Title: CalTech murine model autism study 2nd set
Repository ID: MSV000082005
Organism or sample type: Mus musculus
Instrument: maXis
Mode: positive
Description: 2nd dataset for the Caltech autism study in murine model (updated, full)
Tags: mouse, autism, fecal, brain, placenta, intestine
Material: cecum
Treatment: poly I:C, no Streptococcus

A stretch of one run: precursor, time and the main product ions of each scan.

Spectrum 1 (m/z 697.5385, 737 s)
121.1056 4
157.1251 13
190.9064 4
223.1071 4
229.1353 4
264.2668 7
323.2550 11
379.2233 4
652.1479 5
694.5004 6
694.5480 5
695.5099 6
695.9772 10
697.5334 100

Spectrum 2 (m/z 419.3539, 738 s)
82.9436 4
125.0571 11
153.0546 100
159.0938 5
165.0906 5
167.0717 4
249.8999 4
283.1180 4
293.1806 6
393.7748 4
400.2951 4
405.2424 5
417.3649 6
419.3519 65

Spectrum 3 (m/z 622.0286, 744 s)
349.2547 11
393.9727 12
407.1161 10
415.9694 16
515.3188 11
524.5002 10
573.3647 11
618.4847 11
619.3584 42
619.4096 19
620.0082 10
620.3975 20
620.4901 11
622.0299 100

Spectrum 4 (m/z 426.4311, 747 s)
86.0981 6
133.0675 8
145.9520 7
165.0813 6
203.1362 6
225.1358 6
226.2088 7
226.2543 11
227.2030 11
244.2648 74
261.8275 8
319.3011 6
396.7625 6
426.4289 100

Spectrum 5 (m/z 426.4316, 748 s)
125.0952 6
202.1244 5
205.1169 5
226.2462 11
227.2001 5
228.1921 5
241.0827 5
244.2665 56
245.2682 10
272.2908 7
343.8084 7
381.7192 5
424.5088 5
426.4319 100

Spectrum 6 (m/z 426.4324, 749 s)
165.0492 4
165.0882 17
226.2546 12
227.1783 4
227.1989 8
227.2580 9
244.2282 9
244.2625 55
245.2723 9
272.2953 7
373.3268 4
408.4128 4
424.4984 4
426.4305 100

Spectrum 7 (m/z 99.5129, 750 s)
87.5928 13
88.0046 48
88.4925 16
97.0072 26
99.5120 100

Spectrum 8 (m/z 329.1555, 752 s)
91.0565 10
118.9808 8
148.9599 9
156.1367 9
162.9086 17
201.1232 12
214.9917 11
235.9038 22
263.8872 15
264.8888 13
283.1480 12
327.1545 10
327.3527 15
329.1567 100

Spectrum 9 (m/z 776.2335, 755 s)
223.0622 41
225.0428 59
285.0100 59
299.0626 76
300.0602 24
355.0716 93
356.0751 53
359.0288 59
371.0999 100
372.0996 25
373.0937 32
429.0838 37
445.1181 56
776.2231 23

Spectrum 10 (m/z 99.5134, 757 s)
78.9987 13
83.0892 14
89.0019 10
92.9477 6
97.0109 100

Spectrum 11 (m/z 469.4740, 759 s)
149.9417 7
205.1525 5
244.2336 6
244.2645 100
245.2618 17
251.0615 5
299.2620 6
451.3349 6
461.3157 5
466.4887 16
466.5393 9
467.2963 7
467.5003 13
469.4728 86

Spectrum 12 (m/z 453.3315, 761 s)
155.1363 7
187.0361 53
284.2853 6
295.1129 7
341.0219 9
341.1522 6
391.1907 10
395.9641 6
413.2755 9
433.7223 8
451.1971 11
451.3124 10
451.7994 7
453.3371 100

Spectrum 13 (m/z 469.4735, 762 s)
81.0285 3
153.9705 4
184.8964 4
221.9002 3
226.2513 5
244.2641 100
245.2665 14
256.2722 3
324.0454 3
466.4103 5
466.4917 14
466.5257 10
467.5020 17
469.4709 93

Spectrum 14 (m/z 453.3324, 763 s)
87.0452 6
119.0018 5
158.0545 7
164.9407 6
183.0404 7
187.0383 60
188.0435 6
270.3276 5
284.7638 5
410.7656 5
420.0240 5
450.1528 5
451.3030 5
453.3337 100

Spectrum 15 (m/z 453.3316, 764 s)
90.9794 5
115.9647 4
187.0351 43
188.0422 6
205.0475 15
229.0489 5
258.9573 6
301.0563 4
361.3264 5
388.7509 4
392.1309 5
417.2190 4
433.7445 6
453.3319 100

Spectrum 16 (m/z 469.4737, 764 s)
122.1132 4
207.0957 3
213.0219 3
243.2521 3
244.2624 100
245.2635 22
332.2070 4
385.2102 3
449.0068 9
466.5004 16
467.3325 6
467.5051 15
467.5329 10
469.4720 61

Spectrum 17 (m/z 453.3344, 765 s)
83.0863 12
140.0691 11
157.1253 11
187.0362 100
201.0109 15
201.8792 10
205.0082 14
228.0197 10
264.2337 13
283.0548 11
366.3560 10
411.2698 10
433.7317 14
453.3303 100

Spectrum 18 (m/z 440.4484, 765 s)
97.0987 4
135.0018 4
226.2569 13
227.2540 7
241.2141 7
244.2169 4
244.2631 58
245.2687 9
248.8564 4
324.7870 4
355.1899 5
437.4861 7
438.2363 6
440.4448 100

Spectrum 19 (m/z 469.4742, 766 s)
105.0713 5
184.8898 5
226.2545 7
244.2077 5
244.2637 100
244.3057 6
245.2693 12
327.2960 6
377.0796 6
466.5031 31
467.3696 5
467.4973 31
467.5454 6
469.4730 76

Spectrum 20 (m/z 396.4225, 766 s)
83.0847 2
147.1048 2
214.2166 15
226.9562 3
227.0745 2
227.9440 2
256.2612 2
284.2622 3
284.3057 2
285.2929 2
336.1615 3
372.1934 2
394.3486 5
396.4198 100

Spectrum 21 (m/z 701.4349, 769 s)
101.0976 3
161.1337 3
305.8623 2
330.2678 2
383.1381 3
445.7962 2
561.4557 4
681.4546 4
698.4053 3
698.4530 17
698.9619 14
699.4729 4
699.5192 3
701.4308 100

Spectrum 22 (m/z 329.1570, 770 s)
97.1037 73
133.1016 55
158.1186 55
158.9650 96
162.9023 90
225.1074 100
245.8876 53
262.9034 88
263.8890 71
264.8897 75
281.9051 71
284.8237 63
286.9875 96
327.2561 67

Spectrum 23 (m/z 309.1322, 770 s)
80.9514 15
82.9480 9
140.9620 9
141.9999 12
220.1302 7
233.1138 10
240.8523 6
250.0540 14
268.2956 5
269.0554 13
269.2997 9
307.1301 9
309.1317 100

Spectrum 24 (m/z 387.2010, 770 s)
97.0683 6
107.9619 7
109.0645 6
131.0508 6
188.0967 8
223.1711 6
341.1942 7
363.7924 7
363.8294 6
385.1987 10
385.2613 22
385.3143 8
385.3464 35
387.1992 100

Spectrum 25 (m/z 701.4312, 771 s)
93.0695 4
184.0734 5
358.2915 4
417.2841 4
462.4261 4
561.4871 4
578.5168 4
624.3846 3
698.4572 30
698.7051 4
698.9731 17
699.4598 16
699.5986 4
701.4324 100

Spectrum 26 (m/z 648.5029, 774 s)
202.1230 19
336.1580 25
349.1699 63
350.1744 17
351.1816 14
362.1721 20
364.1872 29
578.5186 22
579.5217 19
615.4679 54
616.4663 23
630.4891 100
631.4901 46
648.4991 79

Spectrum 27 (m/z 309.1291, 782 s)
82.9436 5
90.9723 18
116.9686 8
123.0462 8
125.0598 15
140.9043 12
193.0413 8
223.0473 9
255.9054 12
262.0186 13
265.8871 19
270.2861 18
307.1792 20
309.1289 100

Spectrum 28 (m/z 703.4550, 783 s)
99.0801 2
117.0951 4
119.0807 4
304.6693 2
489.8038 2
578.5159 4
682.4764 5
699.4544 5
699.9645 3
700.4421 3
700.4932 4
701.5065 6
701.5450 4
703.4549 100

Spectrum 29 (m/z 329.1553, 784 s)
148.0787 9
162.9031 8
225.1167 10
234.9037 9
235.8938 9
240.0235 9
252.9073 9
262.8836 9
265.8885 11
279.1352 14
283.1590 24
305.1819 10
327.3944 8
329.1550 100

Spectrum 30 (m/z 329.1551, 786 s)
82.9447 17
101.0720 17
136.0399 16
162.9092 12
164.1194 16
239.8729 13
240.8759 14
261.9818 17
263.8838 16
265.8769 14
280.9119 20
283.1560 14
305.9430 11
329.1582 100

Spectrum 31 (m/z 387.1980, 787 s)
123.0815 4
133.0400 5
143.9832 4
158.9664 4
190.8865 4
304.7938 7
311.2692 7
341.1957 15
342.1931 7
385.0905 4
385.1999 12
385.2546 22
385.2941 4
387.1994 100

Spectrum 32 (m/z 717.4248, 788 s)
87.0452 7
117.0913 5
151.1129 7
193.1580 9
243.1315 4
305.2408 4
441.2208 13
497.2385 13
497.2802 100
498.2883 27
499.2867 7
576.4997 6
715.5418 5
717.4266 85

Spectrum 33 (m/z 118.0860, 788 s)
100.1127 5
118.0871 100

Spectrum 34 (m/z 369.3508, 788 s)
125.1341 9
133.1000 10
135.1148 14
147.1142 15
149.1426 14
159.1216 17
161.0777 11
162.1361 16
175.1441 12
179.1834 18
203.1781 11
272.0715 8
335.2441 9
369.3480 100

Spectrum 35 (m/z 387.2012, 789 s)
80.9513 9
90.9761 6
107.9643 7
123.1169 8
124.0784 5
167.0579 6
188.0180 8
255.0855 6
292.7996 5
363.8744 7
385.1796 5
385.2523 42
385.2972 7
387.2002 100

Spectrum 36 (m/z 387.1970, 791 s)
115.9689 5
131.0864 5
132.8954 6
166.0871 6
200.9728 6
223.1772 5
251.1309 5
342.7761 5
346.1087 4
348.7437 5
371.2623 6
385.2075 11
385.2593 21
387.2011 100

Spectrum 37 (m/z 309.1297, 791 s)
80.9483 5
87.0813 8
90.9731 11
127.0746 10
140.9031 9
198.8820 8
234.9447 9
272.9351 10
279.2062 6
283.1224 6
307.1719 13
307.2335 5
309.1302 100

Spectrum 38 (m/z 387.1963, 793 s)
144.0825 5
171.1167 4
184.8842 4
211.9303 5
217.0129 5
256.8972 3
329.1520 3
352.1964 5
366.2256 5
368.3396 4
385.2069 7
385.2619 25
385.2961 23
387.1971 100

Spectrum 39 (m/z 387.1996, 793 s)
146.0007 4
245.1134 4
247.2484 6
256.1009 5
281.1147 6
318.1565 5
322.3097 5
329.0042 5
341.1845 9
365.2259 6
370.3475 4
385.2599 13
385.2887 12
387.1989 100

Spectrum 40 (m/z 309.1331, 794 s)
145.0755 52
153.0018 74
243.9174 78
276.0743 78
281.9039 74
284.9090 100
288.8550 87
304.2581 87
305.9000 100

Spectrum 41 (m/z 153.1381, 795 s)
111.0759 7
153.1408 100

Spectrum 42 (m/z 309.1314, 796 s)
80.9470 9
82.9420 17
113.1020 13
174.1007 8
180.1686 4
249.1497 10
262.1300 14
270.2748 7
270.3052 6
282.8393 6
307.1040 10
307.1350 14
309.1312 100

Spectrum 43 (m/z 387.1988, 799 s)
201.0180 7
220.9846 7
308.1651 7
327.1855 7
341.1926 14
342.1845 7
355.2302 6
357.0763 8
384.9547 9
385.0917 12
385.1875 14
385.2521 62
385.3261 8
387.1980 100

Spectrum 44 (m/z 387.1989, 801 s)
79.0558 7
80.9465 14
97.0281 4
148.9363 4
216.9225 4
253.0066 4
259.0171 4
321.2595 7
385.1220 4
385.1638 8
385.2527 39
385.2899 17
385.3434 6
387.1962 100

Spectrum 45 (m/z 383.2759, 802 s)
87.0388 9
125.1250 8
141.0584 13
206.9019 11
210.9980 14
273.2586 10
283.1058 15
284.0046 10
297.3507 8
304.8080 9
336.2542 8
338.3503 15
381.1818 19
383.2740 100

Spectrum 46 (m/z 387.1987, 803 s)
80.9482 10
117.9610 6
183.0300 7
186.8848 8
284.1592 7
287.1330 8
304.2718 7
304.9802 10
331.2122 6
341.1916 6
359.0580 9
384.2838 9
385.2518 54
387.1995 100

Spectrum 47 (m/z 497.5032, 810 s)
115.9631 10
148.8668 5
168.9416 4
187.0401 6
215.0389 5
226.2605 6
244.2623 52
245.2677 11
247.1033 4
272.2961 91
273.2997 13
356.2966 4
494.5700 15
497.5041 100

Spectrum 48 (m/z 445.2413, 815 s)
86.1024 9
90.9758 6
93.0318 6
107.9663 10
167.0655 9
187.0445 7
215.1093 5
295.1776 5
313.2391 7
341.1945 6
427.1293 8
443.2910 8
443.3312 28
445.2440 100

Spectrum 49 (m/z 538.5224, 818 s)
252.2703 12
254.2748 2
255.2252 3
264.2687 100
265.2691 21
282.2461 2
282.2800 21
283.2804 5
502.5030 5
503.4705 3
520.4344 2
520.5086 70
521.5162 26
522.5157 3

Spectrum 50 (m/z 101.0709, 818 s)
85.0435 6
98.0075 11
101.0731 100

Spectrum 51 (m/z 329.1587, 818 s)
107.0796 11
155.1210 9
159.0014 14
162.9057 8
190.8991 12
251.9123 13
264.8679 13
282.8817 10
283.1534 10
286.9099 28
304.9317 12
314.0886 9
327.2985 10
329.1553 100

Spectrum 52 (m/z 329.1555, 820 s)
95.0883 8
115.9628 6
135.0030 8
149.0151 8
158.9622 6
174.0354 8
213.1388 7
235.8968 6
239.2358 7
262.8884 6
263.8878 8
282.9066 11
286.9030 12
329.1571 100

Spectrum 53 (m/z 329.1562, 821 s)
80.9459 10
83.0896 11
85.1006 11
90.9786 19
118.9735 11
125.1320 11
155.0845 13
261.8919 12
280.9106 9
282.8921 11
283.1499 12
311.2706 13
327.2103 11
329.1546 100

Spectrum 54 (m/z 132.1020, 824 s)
86.0973 66
98.0065 9
102.9435 9
107.0131 11
110.9803 6
111.0227 5
112.0188 11
120.0254 13
121.9662 18
132.1035 100

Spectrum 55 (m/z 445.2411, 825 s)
119.9603 5
125.0923 6
168.9917 6
262.0472 6
275.8843 9
310.0002 8
345.2777 7
399.2293 9
400.2217 8
404.1680 11
426.8796 6
443.2480 6
443.3334 32
445.2411 100

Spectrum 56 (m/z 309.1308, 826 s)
80.9503 11
101.0745 7
140.9028 8
142.9473 8
160.0844 14
165.1293 9
190.1321 7
209.1150 7
220.1353 7
233.0406 7
249.0694 8
251.1267 7
275.0861 10
309.1299 100

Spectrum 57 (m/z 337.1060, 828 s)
97.0987 7
111.0840 10
123.0378 10
184.1690 6
185.0735 8
185.1955 7
188.0359 9
257.9116 8
260.0954 7
296.3169 8
298.8857 9
299.3147 11
335.2048 12
337.1052 100

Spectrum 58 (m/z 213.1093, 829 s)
95.0070 8
106.0660 7
130.0857 54
153.1284 8
170.1873 12
213.1108 100

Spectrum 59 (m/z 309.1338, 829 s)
82.9440 22
115.9641 7
158.9669 8
161.0129 12
182.1529 6
189.1109 8
216.0501 6
227.0011 6
233.0759 5
241.9891 7
274.1772 6
302.9636 6
309.1313 100

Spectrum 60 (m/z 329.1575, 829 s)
90.9738 7
95.0865 8
155.0860 8
158.9624 6
188.1196 8
210.9249 8
211.8779 8
233.9051 6
235.8976 12
265.8879 7
283.1496 17
287.3138 10
287.9740 8
329.1561 100
